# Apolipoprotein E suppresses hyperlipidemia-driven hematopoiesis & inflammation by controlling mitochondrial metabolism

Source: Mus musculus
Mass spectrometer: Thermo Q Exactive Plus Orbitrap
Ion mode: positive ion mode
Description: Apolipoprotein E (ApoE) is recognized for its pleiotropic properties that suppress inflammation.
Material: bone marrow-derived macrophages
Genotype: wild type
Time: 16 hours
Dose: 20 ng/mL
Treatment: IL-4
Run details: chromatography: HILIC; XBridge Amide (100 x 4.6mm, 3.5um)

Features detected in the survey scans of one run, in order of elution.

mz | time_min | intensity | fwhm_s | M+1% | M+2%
146.165 | 2.40 | 1.1e6 | 28 | 7 | -
199.001 | 2.40 | 8.9e5 | 155 | - | -
222.005 | 2.40 | 6.9e5 | 35 | 8 | -
241.050 | 2.40 | 3.8e5 | 36 | 8 | -
237.979 | 2.40 | 3.5e5 | 33 | 8 | 20
206.027 | 2.40 | 3.3e5 | 33 | 9 | 12
200.997 | 2.40 | 3.2e5 | 160 | - | -
246.206 | 2.40 | 3.0e5 | 23 | 15 | -
224.088 | 2.40 | 2.4e5 | 38 | 12 | -
225.072 | 2.40 | 2.4e5 | 31 | - | -
278.955 | 2.40 | 2.1e5 | 35 | - | -
247.004 | 2.40 | 1.8e5 | 29 | - | -
277.105 | 2.40 | 1.7e5 | 16 | 25 | -
265.116 | 2.40 | 1.3e5 | 47 | - | -
323.040 | 2.40 | 1.2e5 | 23 | - | -
196.952 | 2.40 | 1.1e5 | 35 | - | -
185.021 | 2.40 | 1.0e5 | 31 | - | -
300.202 | 2.40 | 1.0e5 | 17 | - | -
301.187 | 2.40 | 9.9e4 | 60 | - | -
307.062 | 2.40 | 9.6e4 | 24 | 25 | 25
364.142 | 2.40 | 8.8e4 | 45 | - | -
256.175 | 2.40 | 8.3e4 | 23 | - | -
266.105 | 2.40 | 7.6e4 | 172 | - | -
422.195 | 2.40 | 7.3e4 | 28 | - | -
261.131 | 2.43 | 2.6e5 | 16 | 11 | -
262.978 | 2.43 | 2.3e5 | 33 | 14 | 28
180.978 | 2.43 | 8.5e4 | 31 | - | -
158.165 | 2.43 | 7.6e4 | 35 | - | -
60.045 | 2.46 | 6.2e5 | 227 | - | -
153.063 | 2.46 | 6.6e4 | 36 | - | -
217.105 | 2.49 | 3.0e5 | 22 | 9 | -
233.079 | 2.49 | 1.2e5 | 21 | - | -
195.123 | 2.49 | 1.0e5 | 35 | - | -
101.071 | 2.52 | 1.1e6 | 19 | - | -
102.055 | 2.55 | 7.3e4 | 167 | - | -
83.063 | 2.57 | 1.1e5 | 40 | - | -
118.086 | 2.63 | 1.3e6 | 67 | - | -
83.058 | 2.63 | 1.1e5 | 52 | - | -
170.081 | 2.72 | 9.3e4 | 161 | - | -
240.028 | 2.78 | 6.4e4 | 40 | - | -
